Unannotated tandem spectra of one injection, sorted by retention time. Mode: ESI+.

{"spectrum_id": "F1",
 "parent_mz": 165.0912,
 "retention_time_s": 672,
 "peaks": [[165.0895, 100], [109.0993, 11], [120.0819, 10], [124.0887, 9], [149.0182, 9], [119.9636, 8], [83.0647, 7], [95.0228, 7], [107.0620, 7], [148.0801, 5]]}

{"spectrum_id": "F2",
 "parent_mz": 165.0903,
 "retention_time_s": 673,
 "peaks": [[165.0864, 100], [124.0844, 33], [125.0743, 21], [141.0786, 19], [117.0339, 16]]}

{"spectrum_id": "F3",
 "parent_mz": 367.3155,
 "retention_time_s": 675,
 "peaks": [[367.3156, 100], [365.3028, 36], [212.9968, 15], [365.1884, 13], [365.2440, 9], [266.2104, 8], [346.1383, 8], [279.1378, 7], [342.2313, 7], [295.1656, 7], [257.8097, 4]]}

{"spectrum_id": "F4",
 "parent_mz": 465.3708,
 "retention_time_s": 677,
 "peaks": [[465.3710, 100], [463.3588, 38], [400.2337, 14], [165.0888, 12], [401.2385, 10], [139.0445, 9], [463.2752, 8], [186.0718, 7], [423.2517, 7], [177.0001, 7], [107.0873, 6], [173.0498, 6], [429.1761, 6], [216.1828, 5], [267.1202, 5], [282.1346, 5], [213.1302, 5], [149.0906, 4], [167.0402, 4], [189.0061, 4], [383.2011, 4], [423.3576, 4]]}

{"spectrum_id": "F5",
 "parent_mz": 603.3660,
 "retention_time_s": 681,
 "peaks": [[603.3647, 100], [600.4728, 18], [601.4861, 12], [600.4224, 7], [585.4531, 5], [219.9948, 5], [593.1376, 5], [102.0364, 5], [582.4762, 5], [597.2761, 4], [601.4076, 4], [207.2106, 4], [284.1057, 4], [135.1062, 4], [174.1380, 4], [418.3665, 4], [119.0897, 4], [228.9969, 4], [382.3273, 4], [111.1175, 4], [296.2606, 4], [335.1502, 4]]}

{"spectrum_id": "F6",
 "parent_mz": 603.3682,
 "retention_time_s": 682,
 "peaks": [[603.3675, 100], [600.4691, 13], [601.3538, 9], [601.4818, 8], [601.4324, 7], [95.0887, 4], [585.4978, 4], [600.6226, 4], [601.5328, 3], [393.4022, 3], [238.2527, 3], [601.6607, 3], [109.1054, 3], [329.8398, 3], [421.2952, 3], [510.5418, 3], [510.1640, 3], [487.3710, 3], [234.0524, 3], [545.2739, 3], [294.1420, 3], [599.4694, 3]]}

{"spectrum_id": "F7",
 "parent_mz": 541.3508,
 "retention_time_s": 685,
 "peaks": [[541.3497, 100], [539.4081, 18], [538.3074, 6], [539.3661, 6], [539.3242, 5], [191.0722, 4], [378.7740, 4], [147.0857, 3], [527.4023, 3], [539.2159, 3], [539.5897, 3], [233.2366, 3], [499.7119, 3], [320.2356, 3], [205.0787, 3], [262.1371, 3], [211.0526, 3], [301.2899, 3], [95.0850, 3], [121.1000, 3], [163.0747, 3], [184.8624, 3]]}

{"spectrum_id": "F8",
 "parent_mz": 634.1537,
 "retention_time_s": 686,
 "peaks": [[634.1482, 100], [631.4706, 15], [358.0769, 12], [372.1022, 11], [225.0481, 8], [287.0096, 8], [299.0648, 7], [373.0971, 7], [371.0972, 6], [374.0898, 6], [302.0571, 6], [285.0074, 5], [224.0628, 5], [286.0175, 5], [227.0538, 5], [632.4942, 5], [300.0628, 5], [541.4711, 5], [630.5278, 5], [335.1500, 4], [492.4329, 4], [247.1312, 4]]}

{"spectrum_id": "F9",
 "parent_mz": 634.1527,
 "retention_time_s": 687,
 "peaks": [[634.1514, 100], [631.4414, 30], [631.4931, 25], [300.0602, 22], [372.0994, 22], [358.0659, 18], [287.0034, 16], [357.0708, 14], [167.0542, 13], [226.0571, 12], [631.3521, 11], [355.0685, 11], [373.0871, 11], [82.0782, 10], [342.2083, 10], [145.0652, 8], [187.0408, 8], [630.5111, 8], [632.4488, 8], [337.1937, 8], [632.5297, 8], [343.9877, 7]]}

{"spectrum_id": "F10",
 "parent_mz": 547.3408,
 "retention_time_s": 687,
 "peaks": [[547.3346, 100], [545.4147, 20], [544.4006, 15], [544.3691, 13], [529.4233, 8], [502.3734, 7], [451.7598, 6], [279.2269, 6], [308.2652, 5], [381.4539, 5], [285.9767, 5], [249.2064, 5], [474.2198, 4], [545.3289, 4], [243.1816, 4], [354.7207, 4], [467.4213, 4], [81.0711, 4], [478.0399, 4], [530.2344, 4], [91.0428, 4], [461.3657, 4]]}

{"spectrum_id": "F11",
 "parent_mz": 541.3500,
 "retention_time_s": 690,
 "peaks": [[541.3500, 100], [234.0852, 19], [538.3162, 6], [235.0895, 5], [539.4151, 4], [186.0740, 4], [126.0593, 4], [222.0617, 3], [175.0756, 3], [483.2783, 3], [394.7551, 3], [138.0696, 3], [539.3421, 3], [86.0982, 2], [539.3007, 2], [125.0234, 2], [233.0800, 2], [311.2972, 2], [257.2635, 2], [183.1140, 2], [329.2557, 2], [289.1713, 2]]}

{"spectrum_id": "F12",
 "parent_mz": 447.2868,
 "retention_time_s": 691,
 "peaks": [[447.2872, 100], [187.0354, 44], [429.3683, 5], [165.0898, 5], [137.0675, 4], [342.9941, 4], [177.0888, 4], [188.0364, 4], [149.1313, 4], [123.0832, 3], [445.2418, 3], [136.0785, 3], [427.3676, 3], [83.0904, 3], [137.1062, 3], [445.3672, 3], [367.0718, 3], [401.2362, 3], [79.0548, 3], [150.1322, 3], [151.0694, 3], [177.1673, 3]]}

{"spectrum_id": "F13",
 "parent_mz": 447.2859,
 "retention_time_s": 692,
 "peaks": [[447.2845, 100], [187.0351, 87], [165.0876, 5], [307.2675, 5], [275.1548, 4], [445.3542, 4], [187.1607, 4], [151.1451, 4], [111.0833, 3], [179.1125, 3], [183.0455, 3], [152.1031, 3], [405.2867, 3], [418.2498, 3], [430.3828, 3], [283.2326, 3], [171.1316, 3], [289.2153, 3], [300.0570, 3], [387.3560, 3], [429.2125, 3], [137.0977, 2]]}

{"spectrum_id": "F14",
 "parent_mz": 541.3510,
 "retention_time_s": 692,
 "peaks": [[541.3499, 100], [234.0854, 15], [235.0850, 4], [539.3187, 3], [539.4116, 3], [264.2661, 3], [101.0732, 3], [175.0726, 3], [253.2683, 2], [283.2867, 2], [485.2719, 2], [538.5478, 2], [538.3245, 2], [284.2992, 2], [203.1851, 1], [229.1908, 1], [328.3326, 1], [197.0749, 1], [217.1224, 1], [366.4265, 1], [482.0414, 1], [204.0867, 1]]}

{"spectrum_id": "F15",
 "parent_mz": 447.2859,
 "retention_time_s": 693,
 "peaks": [[447.2867, 100], [187.0373, 63], [165.0882, 12], [188.0408, 9], [445.3542, 8], [445.2749, 6], [427.3624, 5], [359.2479, 4], [401.3698, 4], [191.1145, 4], [139.1496, 4], [205.0403, 4], [430.3718, 4], [445.1945, 4], [189.0434, 4], [193.1247, 4], [252.0638, 4], [83.0888, 4], [251.1605, 4], [203.0429, 3], [213.0909, 3], [225.0466, 3]]}

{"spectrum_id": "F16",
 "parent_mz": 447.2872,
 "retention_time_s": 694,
 "peaks": [[447.2850, 100], [187.0352, 82], [205.0486, 26], [445.3740, 11], [230.2065, 8], [372.8682, 8], [134.1034, 8], [444.2816, 7], [153.0920, 7], [171.1213, 7], [181.0917, 7], [412.3423, 7], [149.1286, 6], [408.3688, 6], [175.0401, 6], [263.2677, 6], [289.2171, 6], [241.1567, 6], [317.3201, 6], [168.0945, 5], [317.2463, 5], [445.2328, 5]]}

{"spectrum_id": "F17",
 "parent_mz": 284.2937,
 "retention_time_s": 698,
 "peaks": [[284.2925, 100], [261.8938, 29], [279.8987, 9], [266.2934, 7], [116.9536, 7], [159.0004, 6], [245.8888, 6], [165.0170, 5], [97.0718, 5], [144.9755, 5], [213.1847, 5], [248.9028, 5], [83.0870, 4], [84.0814, 4], [231.8790, 4], [269.9281, 4], [229.8864, 4], [241.8279, 3], [243.8826, 3], [238.8751, 3], [261.8123, 3], [210.8862, 3]]}

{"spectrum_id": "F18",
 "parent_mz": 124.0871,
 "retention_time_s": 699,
 "peaks": [[124.0875, 100], [124.0376, 31], [123.0929, 12], [123.0546, 3]]}

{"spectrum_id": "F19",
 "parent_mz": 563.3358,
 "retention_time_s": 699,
 "peaks": [[563.3348, 100], [561.4832, 16], [264.2679, 6], [561.4106, 5], [277.2186, 4], [543.4823, 4], [560.5266, 4], [179.1799, 3], [560.4805, 3], [186.0784, 3], [204.0864, 3], [218.0795, 3], [236.9985, 3], [111.1221, 3], [165.1673, 3], [295.7834, 3], [560.3854, 2], [174.1373, 2], [237.9914, 2], [546.9830, 2], [425.2851, 2], [560.3117, 2]]}

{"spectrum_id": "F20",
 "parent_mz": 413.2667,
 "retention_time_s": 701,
 "peaks": [[413.2714, 100], [411.3608, 36], [109.0992, 33], [301.1404, 21], [127.1100, 17], [411.3010, 17], [184.0730, 13], [130.9995, 13], [167.0321, 13], [301.2598, 12], [374.7283, 11], [271.2373, 11], [265.0525, 10], [255.1715, 10], [393.3614, 10], [135.1181, 9], [300.0564, 9], [111.0766, 8], [201.1711, 8], [275.2658, 8], [128.1104, 8], [294.2298, 8]]}

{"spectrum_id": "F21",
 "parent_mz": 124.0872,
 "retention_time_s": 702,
 "peaks": [[124.0875, 100], [115.9638, 4]]}

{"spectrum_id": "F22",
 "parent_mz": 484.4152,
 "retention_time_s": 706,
 "peaks": [[484.4153, 100], [123.1164, 26], [481.3451, 25], [95.0855, 20], [121.0994, 19], [137.1329, 18], [109.1035, 17], [425.3781, 16], [127.1101, 14], [185.1317, 14], [114.0945, 14], [177.1671, 14], [88.0532, 13], [250.1200, 13], [440.2415, 13], [467.4138, 13], [287.2652, 12], [300.9541, 12], [402.8233, 12], [466.3942, 12], [146.1086, 12], [151.1523, 12]]}

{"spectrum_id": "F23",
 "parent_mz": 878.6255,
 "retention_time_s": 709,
 "peaks": [[264.2673, 100], [536.5045, 71], [860.6125, 43], [518.4963, 41], [537.5127, 37], [265.2698, 24], [554.5145, 24], [252.2678, 21], [861.6149, 16], [519.4961, 15], [506.4906, 13], [282.2766, 11], [520.5078, 9], [538.5117, 9], [556.5270, 6], [272.2513, 6], [878.6329, 6], [555.5131, 5], [507.5009, 5], [253.2691, 5], [337.2781, 4], [699.5780, 4]]}

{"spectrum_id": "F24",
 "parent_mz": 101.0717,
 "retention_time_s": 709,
 "peaks": [[101.0714, 100], [99.0130, 17], [79.9982, 7]]}

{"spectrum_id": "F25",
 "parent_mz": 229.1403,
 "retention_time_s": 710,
 "peaks": [[229.1388, 100], [90.9825, 14], [93.9497, 10], [188.0945, 9], [134.9606, 8], [187.1060, 8], [145.9521, 7], [120.9744, 6], [190.0990, 6], [224.8940, 5]]}

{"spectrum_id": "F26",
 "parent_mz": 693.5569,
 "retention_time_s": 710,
 "peaks": [[552.5341, 100], [693.5610, 55], [553.5410, 32], [691.4583, 12], [327.3096, 10], [534.5255, 9], [266.2845, 9], [403.0728, 7], [308.2985, 6], [551.5156, 6], [95.0856, 6], [326.3100, 6], [554.5101, 6], [690.5823, 4], [355.2670, 4], [609.3940, 4], [397.1773, 4], [524.2906, 4], [555.5253, 4], [690.0280, 4], [691.5701, 4], [391.3203, 4]]}

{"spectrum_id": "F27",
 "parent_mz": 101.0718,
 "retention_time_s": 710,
 "peaks": [[101.0718, 100], [100.0773, 18], [100.0150, 10], [100.1143, 3]]}

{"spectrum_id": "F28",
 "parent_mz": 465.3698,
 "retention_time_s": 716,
 "peaks": [[465.3704, 100], [463.3775, 80], [139.0757, 30], [445.3685, 13], [191.1020, 9], [417.3723, 6], [121.1035, 6], [140.0764, 5], [177.0880, 4], [347.3330, 3], [151.0738, 3], [81.0706, 3], [446.3719, 3], [95.0856, 3], [463.3025, 3], [97.1066, 2], [123.0806, 2], [107.0885, 2], [339.2833, 2], [127.0755, 2], [167.0692, 2], [137.1339, 2]]}

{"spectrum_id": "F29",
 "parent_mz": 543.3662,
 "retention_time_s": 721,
 "peaks": [[543.3686, 100], [541.3958, 11], [541.3636, 10], [540.5424, 8], [124.1301, 4], [426.3127, 3], [427.2968, 3], [409.3644, 3], [235.0970, 3], [273.0565, 3], [303.2197, 3], [321.0830, 3], [401.3625, 3], [161.1366, 3], [380.7506, 3], [524.4671, 3], [104.0534, 2], [300.2499, 2], [318.2100, 2], [469.3144, 2], [481.1066, 2], [485.3011, 2]]}

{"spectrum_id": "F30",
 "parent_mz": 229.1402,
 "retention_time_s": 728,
 "peaks": [[229.1393, 100], [163.9653, 16], [153.1037, 15], [184.1356, 13], [168.9761, 12], [142.9899, 11], [143.9907, 11], [123.9741, 10], [150.9740, 10], [119.9742, 9], [197.0758, 9], [184.8897, 9], [213.1284, 8], [182.1118, 6], [182.9671, 6], [211.1346, 5], [217.1972, 4]]}

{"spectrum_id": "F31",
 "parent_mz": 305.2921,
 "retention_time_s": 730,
 "peaks": [[305.2942, 100], [176.8958, 17], [258.8639, 17], [213.2357, 12], [122.0777, 9], [212.2349, 8], [162.9037, 6]]}

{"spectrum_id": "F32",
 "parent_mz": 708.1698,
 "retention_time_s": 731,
 "peaks": [[708.1696, 100], [184.0765, 14], [223.0652, 12], [449.1218, 9], [373.1002, 9], [705.5183, 9], [571.4696, 8], [374.0978, 8], [301.0652, 8], [704.5034, 8], [706.5431, 8], [448.1090, 8], [495.2668, 8], [285.0073, 7], [371.0979, 7], [551.3347, 6], [239.1364, 6], [429.0853, 6], [608.3864, 6], [357.0614, 5], [226.0323, 5], [432.0831, 5]]}

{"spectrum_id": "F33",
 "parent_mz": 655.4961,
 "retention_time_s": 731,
 "peaks": [[655.4917, 100], [376.2534, 14], [653.4514, 9], [169.0522, 8], [189.1677, 8], [341.3228, 8], [422.2298, 8], [652.5088, 7], [499.3753, 7], [399.3538, 6], [427.3562, 6], [355.2655, 6], [133.0998, 6], [159.1176, 6], [271.1764, 6], [319.1017, 6], [115.0794, 5], [335.2244, 5], [431.4083, 5], [544.8101, 5], [618.4455, 5], [510.4544, 5]]}

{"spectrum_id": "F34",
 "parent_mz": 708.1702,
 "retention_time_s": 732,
 "peaks": [[708.1725, 100], [705.5270, 15], [301.0563, 12], [706.5274, 12], [223.0621, 11], [225.0398, 10], [356.0694, 9], [225.0638, 9], [448.1156, 9], [446.1295, 8], [357.0695, 7], [705.4709, 7], [704.4741, 6], [286.9970, 6], [447.1364, 6], [297.0794, 6], [355.0731, 5], [374.1056, 5], [227.0408, 5], [704.5344, 5], [566.5385, 5], [186.0767, 5]]}

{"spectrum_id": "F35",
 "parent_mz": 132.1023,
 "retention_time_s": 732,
 "peaks": [[86.0978, 100], [132.1001, 60], [111.0228, 17], [121.9715, 7], [88.0068, 7], [116.9733, 7], [112.0169, 6], [87.0896, 4], [90.9330, 3]]}

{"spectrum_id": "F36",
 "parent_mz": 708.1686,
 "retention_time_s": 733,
 "peaks": [[708.1660, 100], [566.5555, 26], [705.5295, 17], [495.2637, 17], [706.5266, 16], [663.4482, 12], [184.0716, 10], [374.0816, 10], [261.8008, 9], [226.0482, 9], [223.0598, 9], [496.2832, 8], [670.1931, 8], [429.0918, 7], [340.3194, 7], [343.0175, 7], [538.9655, 7], [213.1729, 7], [218.0436, 7], [373.0959, 7], [607.3953, 7], [704.5455, 6]]}

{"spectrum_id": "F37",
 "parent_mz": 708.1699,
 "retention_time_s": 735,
 "peaks": [[708.1674, 100], [566.5496, 38], [705.5300, 32], [706.5474, 20], [448.1091, 16], [705.4706, 14], [567.5575, 13], [663.4441, 12], [706.4864, 12], [223.0656, 12], [357.0747, 11], [383.1467, 10], [301.0582, 9], [285.0090, 9], [372.1059, 9], [704.4924, 8], [285.2344, 8], [299.0703, 8], [431.0824, 7], [128.9924, 7], [611.5276, 7], [692.5673, 7]]}

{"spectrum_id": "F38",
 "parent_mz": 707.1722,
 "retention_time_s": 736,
 "peaks": [[707.1678, 100], [566.5483, 82], [705.5269, 48], [373.0985, 41], [567.5621, 31], [447.1144, 29], [703.4288, 28], [704.5060, 27], [705.4849, 25], [371.1096, 25], [552.3300, 24], [705.5876, 23], [703.5045, 21], [225.0438, 21], [374.1074, 20], [184.0746, 19], [704.3661, 19], [267.9953, 19], [356.0797, 17], [361.0203, 17], [357.0649, 16], [431.0854, 16]]}

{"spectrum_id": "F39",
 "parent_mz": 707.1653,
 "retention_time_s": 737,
 "peaks": [[707.1721, 100], [566.5515, 87], [705.5305, 40], [372.1038, 27], [703.5114, 25], [373.1053, 22], [703.5540, 21], [567.5563, 21], [705.4211, 16], [371.1053, 16], [355.0749, 15], [223.0618, 14], [663.4479, 14], [551.3290, 13], [704.5660, 13], [705.3612, 13], [150.1725, 12], [664.4697, 12], [101.0728, 12], [383.1349, 12], [703.3689, 12], [184.0740, 11]]}

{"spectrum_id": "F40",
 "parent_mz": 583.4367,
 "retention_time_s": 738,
 "peaks": [[583.4354, 100], [581.4332, 20], [581.3721, 5], [347.2537, 5], [514.4179, 5], [565.4966, 4], [473.4280, 4], [580.4721, 4], [270.2767, 4], [581.2727, 4], [474.4486, 4], [545.4928, 4], [295.2777, 4], [580.5157, 4], [155.1405, 3], [328.3196, 3], [566.3940, 3], [167.1033, 3], [101.0720, 3], [126.0933, 3], [161.1293, 3], [567.4874, 3]]}

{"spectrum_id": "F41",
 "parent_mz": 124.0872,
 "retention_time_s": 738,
 "peaks": [[124.0872, 100], [108.0722, 1]]}

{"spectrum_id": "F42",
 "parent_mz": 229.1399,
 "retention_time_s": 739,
 "peaks": [[229.1391, 100], [163.9708, 13], [188.1125, 8], [119.9838, 7], [147.0791, 6], [156.9797, 5], [212.0919, 5], [120.9682, 5], [169.0038, 4]]}

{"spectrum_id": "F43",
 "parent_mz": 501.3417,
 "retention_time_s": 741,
 "peaks": [[501.3390, 100], [499.3702, 20], [499.4198, 11], [300.8148, 8], [133.0681, 7], [95.0878, 6], [137.0425, 6], [499.2311, 6], [216.0631, 5], [341.1155, 5], [397.3377, 5], [487.4077, 5], [481.3778, 5], [81.0742, 5], [424.2473, 5], [225.1684, 4], [256.2081, 4], [437.3346, 4], [498.4145, 4], [162.9074, 4], [310.0752, 4], [475.3993, 4]]}

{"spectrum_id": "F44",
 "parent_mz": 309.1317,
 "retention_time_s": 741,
 "peaks": [[309.1280, 100], [197.0401, 28], [174.1125, 24], [307.1761, 23], [168.0309, 21], [219.9005, 20], [140.9060, 19], [263.2425, 19], [269.2991, 19], [288.8384, 17], [292.3000, 17], [265.2495, 13], [219.1023, 11]]}

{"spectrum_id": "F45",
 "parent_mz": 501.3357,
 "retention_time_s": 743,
 "peaks": [[501.3369, 100], [284.8070, 18], [499.3545, 15], [247.1288, 10], [367.3227, 8], [437.9672, 8], [409.4577, 7], [477.3745, 7], [176.9756, 7], [177.0901, 7], [431.0230, 6], [440.2661, 6], [446.2840, 6], [481.3792, 6], [388.2900, 6], [219.0690, 5]]}

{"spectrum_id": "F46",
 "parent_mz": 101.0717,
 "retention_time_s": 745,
 "peaks": [[101.0730, 100], [98.0072, 13], [89.0921, 7], [88.9875, 6]]}

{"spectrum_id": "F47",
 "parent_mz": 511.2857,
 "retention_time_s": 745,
 "peaks": [[142.9382, 100], [508.5414, 35], [511.2807, 27], [509.5514, 23], [509.3737, 21], [160.9507, 15], [247.2455, 9], [454.0603, 9], [278.2150, 8], [442.2631, 8], [496.4761, 8], [327.1943, 8], [394.0661, 8], [508.4051, 8], [351.2474, 7], [441.3252, 7], [468.3250, 7], [193.1128, 7], [243.2046, 7], [509.2795, 7], [209.1502, 6], [236.2363, 6]]}

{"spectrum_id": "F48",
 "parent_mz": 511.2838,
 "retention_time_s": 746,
 "peaks": [[142.9374, 100], [511.2890, 24], [508.5361, 15], [509.3261, 10], [336.7008, 10], [509.3508, 10], [509.5762, 9], [142.0258, 7], [121.1019, 7], [459.3660, 7], [508.4042, 7], [495.3326, 6], [101.0728, 5], [153.0876, 5], [169.0009, 5], [209.1549, 5], [213.0059, 5], [497.3979, 5], [509.3898, 5], [509.7477, 5], [107.0851, 5], [218.1209, 5]]}

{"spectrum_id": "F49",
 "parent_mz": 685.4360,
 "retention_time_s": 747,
 "peaks": [[685.4349, 100], [683.5420, 8], [682.5162, 7], [683.4871, 6], [431.3541, 5], [625.4240, 4], [547.4824, 4], [289.2553, 4], [302.2184, 4], [81.0713, 4], [667.4797, 4], [296.2933, 3], [683.4343, 3], [371.3703, 3], [440.3585, 3], [647.3532, 3], [219.1077, 3], [573.4796, 3], [649.4788, 3], [426.9202, 3], [682.4626, 3], [395.1959, 2]]}

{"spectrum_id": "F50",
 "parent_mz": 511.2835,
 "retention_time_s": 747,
 "peaks": [[142.9389, 100], [511.2811, 33], [508.5498, 29], [508.5850, 19], [509.3675, 15], [160.9467, 14], [459.3575, 13], [209.1505, 10], [509.2885, 9], [177.1582, 8], [367.3079, 8], [395.1362, 7], [342.3086, 7], [453.7882, 7], [462.6888, 7], [184.8876, 7], [284.2610, 7], [391.0559, 7], [509.5363, 7], [187.1278, 7], [153.0875, 6], [435.1986, 6]]}

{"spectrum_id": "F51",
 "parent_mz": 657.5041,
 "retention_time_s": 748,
 "peaks": [[657.5118, 100], [655.4946, 74], [615.3844, 10], [235.1370, 9], [101.0688, 9], [357.2770, 8], [170.9939, 7], [654.4538, 7], [181.0264, 6], [163.1527, 6], [170.0455, 6], [266.2611, 6], [302.2242, 5], [387.1927, 5], [549.3214, 5], [616.1740, 5], [97.1041, 5], [337.1903, 5], [325.2682, 5], [625.4058, 5], [191.1297, 5], [242.8670, 5]]}

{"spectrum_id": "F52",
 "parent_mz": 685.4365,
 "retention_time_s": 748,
 "peaks": [[685.4366, 100], [683.5401, 7], [166.1297, 4], [283.2912, 4], [682.4908, 3], [138.1090, 3], [683.4157, 3], [187.0494, 3], [322.1886, 3], [142.9509, 3], [546.5316, 3], [682.5677, 3], [213.0146, 3], [301.3042, 3], [81.0362, 2], [286.1003, 2], [674.5795, 2], [182.9203, 2], [645.1014, 2], [547.4826, 2], [86.1011, 2], [351.1837, 2]]}

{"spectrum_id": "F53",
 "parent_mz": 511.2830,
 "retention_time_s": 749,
 "peaks": [[142.9390, 100], [511.2794, 29], [160.9461, 15], [508.5471, 10], [509.3753, 7], [509.4123, 7], [117.9629, 6], [235.2530, 5], [89.0617, 5], [304.2682, 4], [301.2632, 4], [508.5921, 4], [509.5934, 4], [274.1832, 3], [319.2611, 3], [382.3440, 3], [265.2681, 3], [488.0584, 3], [424.6995, 3], [486.1329, 3], [201.0867, 3], [455.0826, 3]]}

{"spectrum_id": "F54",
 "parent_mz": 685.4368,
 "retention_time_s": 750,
 "peaks": [[685.4359, 100], [683.5561, 9], [682.5258, 7], [683.4840, 6], [175.0808, 4], [649.4886, 4], [144.0647, 4], [269.1200, 4], [162.1308, 3], [489.4251, 3], [681.4970, 3], [552.3223, 3], [324.0843, 3], [411.3649, 3], [176.9910, 3], [226.0394, 3], [280.1516, 3], [620.5385, 3], [219.1754, 3], [663.0209, 3], [160.9482, 3], [414.2442, 3]]}

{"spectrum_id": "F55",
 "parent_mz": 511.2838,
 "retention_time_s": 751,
 "peaks": [[142.9366, 100], [256.2657, 12], [160.9469, 11], [508.5424, 10], [508.5757, 9], [492.5605, 6], [356.9846, 5], [237.2390, 5], [453.2881, 5], [459.3404, 5], [399.2253, 5], [142.0335, 5], [153.1611, 5], [303.0045, 4], [305.2435, 4], [309.1989, 4], [144.9460, 3], [242.2460, 3], [283.2436, 3], [319.2726, 3], [453.1834, 3], [508.7352, 3]]}

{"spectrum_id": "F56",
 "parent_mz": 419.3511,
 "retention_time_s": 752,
 "peaks": [[153.0549, 100], [419.3562, 70], [407.3506, 6], [385.3602, 5], [306.8061, 5], [154.0496, 4], [248.2396, 4], [417.3721, 4], [132.0994, 4], [417.2211, 4], [135.1171, 4], [163.1388, 4], [403.3661, 3], [125.0629, 3], [155.0557, 3], [324.3669, 3], [156.0535, 3], [365.1624, 3], [395.1542, 3], [195.1012, 3], [258.0024, 3]]}

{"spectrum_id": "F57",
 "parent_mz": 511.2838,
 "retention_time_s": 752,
 "peaks": [[142.9378, 100], [511.2818, 21], [508.5500, 9], [509.5476, 8], [327.6746, 6], [195.2111, 5], [132.1066, 5], [160.9468, 4], [459.3410, 4], [508.6160, 4], [139.9614, 4], [179.1474, 4], [144.9438, 4], [347.1588, 4], [508.4959, 4], [139.0659, 3], [141.0870, 3], [306.2524, 3], [339.2988, 3], [217.8771, 3], [271.2063, 3], [278.2455, 3]]}

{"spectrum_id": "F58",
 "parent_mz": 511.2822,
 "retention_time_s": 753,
 "peaks": [[142.9388, 100], [508.5506, 23], [509.3639, 7], [136.1239, 5], [487.2977, 5], [282.2661, 5], [508.5895, 5], [509.4081, 4], [508.3820, 4], [509.2740, 4], [319.2610, 4], [256.2603, 4], [272.1334, 4], [428.2137, 4], [504.8164, 4], [155.0833, 3], [339.3051, 3], [282.1799, 3], [144.9380, 3], [177.1147, 3], [464.5064, 3], [203.0998, 3]]}

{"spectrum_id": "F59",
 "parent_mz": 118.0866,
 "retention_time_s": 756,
 "peaks": [[118.0864, 100], [76.9344, 5]]}

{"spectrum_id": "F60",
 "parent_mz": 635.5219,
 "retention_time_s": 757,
 "peaks": [[635.5185, 100], [633.5135, 62], [617.5125, 40], [543.4793, 38], [632.4956, 36], [525.4641, 33], [633.1447, 30], [633.4171, 27], [603.4365, 20], [221.1850, 15], [453.7275, 12], [159.1182, 12], [187.1476, 12], [507.4456, 11], [544.4708, 11], [269.1396, 11], [236.1388, 10], [260.2162, 10], [317.3184, 10], [425.3382, 10], [616.5175, 10], [105.0737, 10]]}

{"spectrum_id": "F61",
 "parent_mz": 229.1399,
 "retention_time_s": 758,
 "peaks": [[229.1401, 100], [184.8891, 10], [93.8857, 10], [145.9609, 8], [129.9706, 8], [190.8990, 7], [186.9805, 7], [120.9724, 6], [163.9593, 6], [126.9660, 5], [190.0968, 5], [118.9613, 5], [119.9711, 5], [211.1296, 5], [213.1111, 5], [214.1190, 4]]}

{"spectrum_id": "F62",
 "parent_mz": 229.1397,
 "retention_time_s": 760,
 "peaks": [[229.1411, 100], [145.9576, 11], [179.9257, 9], [181.9731, 6], [188.1032, 6], [184.8894, 6], [149.0700, 5], [183.9736, 4], [188.0554, 4], [174.9933, 4], [148.0781, 3], [163.9630, 3]]}

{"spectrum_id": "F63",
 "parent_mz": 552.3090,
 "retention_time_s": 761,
 "peaks": [[142.9376, 100], [511.2817, 52], [550.6288, 30], [512.2853, 28], [144.9355, 13], [160.9478, 11], [529.3060, 11], [296.2865, 9], [485.4179, 9], [549.4709, 8], [530.3090, 7], [260.2378, 7], [549.4474, 7], [262.2561, 6], [545.9571, 6], [193.0840, 6], [217.0868, 6], [151.1251, 6], [387.3181, 6], [123.1153, 5], [355.2366, 5], [449.2589, 5]]}

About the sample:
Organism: Mus musculus
MS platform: maXis
Treatment: high-fat diet
Genotype: Iga knockout
Method: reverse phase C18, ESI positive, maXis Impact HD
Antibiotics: none
Health: T1d, NASH driven HCC, no IgA
Extract: ethanol-water (9:1)
Material: feces
Time: 6 months
Strain: C57Bl/6
Data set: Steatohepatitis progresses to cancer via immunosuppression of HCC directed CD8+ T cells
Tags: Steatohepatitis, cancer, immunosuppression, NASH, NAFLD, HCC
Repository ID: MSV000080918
